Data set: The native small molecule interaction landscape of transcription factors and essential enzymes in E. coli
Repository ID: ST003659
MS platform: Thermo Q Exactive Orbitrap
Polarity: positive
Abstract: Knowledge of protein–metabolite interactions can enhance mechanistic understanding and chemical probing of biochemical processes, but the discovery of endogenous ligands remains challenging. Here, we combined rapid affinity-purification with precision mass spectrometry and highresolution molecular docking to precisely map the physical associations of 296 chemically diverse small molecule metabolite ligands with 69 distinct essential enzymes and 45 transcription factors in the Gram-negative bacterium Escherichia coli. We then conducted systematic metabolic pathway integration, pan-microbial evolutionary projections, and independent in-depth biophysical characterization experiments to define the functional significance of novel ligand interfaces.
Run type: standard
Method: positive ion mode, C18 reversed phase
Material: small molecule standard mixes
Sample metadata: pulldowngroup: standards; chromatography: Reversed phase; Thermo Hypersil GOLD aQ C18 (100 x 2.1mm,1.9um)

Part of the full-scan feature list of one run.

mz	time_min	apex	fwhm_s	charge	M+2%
285.139	4.49	8.6e4	8	-	-
211.170	4.49	7.1e4	37	-	-
271.123	4.49	6.5e4	8	-	-
382.114	4.49	5.9e4	4	1	-
239.059	4.49	5.2e4	7	-	-
198.185	4.49	4.5e4	8	-	-
257.175	4.49	3.1e4	10	-	-
299.222	4.49	2.5e4	53	-	-
271.191	4.49	2.4e4	5	-	-
286.147	4.51	2.3e5	7	1	-
170.097	4.51	1.6e5	8	-	-
367.210	4.51	1.3e5	7	-	-
225.043	4.51	1.3e5	9	-	-
337.076	4.51	1.1e5	5	-	-
281.051	4.51	6.1e4	8	-	-
538.432	4.51	5.6e4	5	-	-
227.022	4.51	5.3e4	8	-	-
345.227	4.51	4.4e4	8	-	-
224.063	4.51	4.0e4	9	-	-
604.370	4.51	3.9e4	4	-	-
245.108	4.51	3.7e4	5	-	-
298.082	4.51	2.9e4	13	-	-
225.061	4.51	2.9e4	8	-	-
301.059	4.51	2.6e4	14	-	-
375.217	4.51	1.7e4	10	-	-
443.184	4.53	1.5e5	5	-	-
244.264	4.53	1.1e5	8	-	-
247.206	4.53	7.7e4	9	-	-
327.217	4.53	7.0e4	7	-	-
212.238	4.53	6.0e4	7	-	-
210.157	4.53	3.1e4	4	-	-
259.116	4.53	1.9e4	7	-	-
249.113	4.53	1.8e4	13	-	-
343.304	4.53	1.8e4	14	-	-
409.258	4.53	1.8e4	26	-	-
327.079	4.54	1.9e5	5	-	-
427.118	4.54	1.2e5	5	-	-
415.189	4.54	8.6e4	5	-	-
263.165	4.54	8.2e4	8	-	-
186.186	4.54	5.0e4	7	-	-
